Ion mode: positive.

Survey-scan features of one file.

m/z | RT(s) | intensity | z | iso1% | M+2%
115.964 | 260 | 1.6e1 | - | - | -
110.018 | 260 | 1.4e1 | - | - | -
102.093 | 261 | 3.0e1 | - | - | -
111.984 | 261 | 2.0e1 | - | - | -
158.002 | 262 | 1.6e1 | - | - | -
169.979 | 262 | 1.3e1 | - | - | -
742.207 | 262 | 1.0e1 | - | - | -
139.017 | 262 | 9.9e0 | - | - | -
197.081 | 263 | 2.2e1 | - | - | -
149.954 | 263 | 6.1e0 | - | - | -
171.998 | 264 | 9.1e0 | - | - | -
427.036 | 264 | 8.1e0 | - | - | -
773.200 | 264 | 1.3e1 | - | - | -
841.138 | 265 | 3.3e1 | - | - | -
559.061 | 265 | 2.7e1 | - | - | -
771.194 | 265 | 2.6e1 | - | - | -
422.050 | 265 | 1.1e1 | - | - | -
143.962 | 265 | 9.1e0 | - | - | -
647.163 | 265 | 4.2e1 | - | - | -
219.103 | 266 | 3.4e1 | - | - | -
624.283 | 266 | 8.1e0 | - | - | -
579.160 | 267 | 2.6e1 | - | - | -
111.981 | 267 | 1.9e1 | - | - | -
102.090 | 267 | 1.8e1 | - | - | -
117.932 | 267 | 1.0e1 | - | - | -
248.966 | 267 | 8.1e0 | - | - | -
139.021 | 268 | 7.1e0 | - | - | -
236.940 | 268 | 6.1e0 | - | - | -
737.095 | 268 | 2.6e1 | - | - | -
100.508 | 269 | 1.2e1 | - | - | -
185.984 | 270 | 1.0e1 | - | - | -
112.013 | 270 | 2.2e1 | - | - | -
112.958 | 270 | 9.1e0 | - | - | -
654.136 | 271 | 2.5e1 | - | - | -
169.977 | 271 | 1.2e1 | - | - | -
686.132 | 271 | 9.0e0 | - | - | -
145.928 | 271 | 8.1e0 | - | - | -
596.176 | 272 | 4.5e1 | 1 | 26 | -
117.940 | 272 | 1.1e1 | - | - | -
115.962 | 273 | 1.4e1 | - | - | -
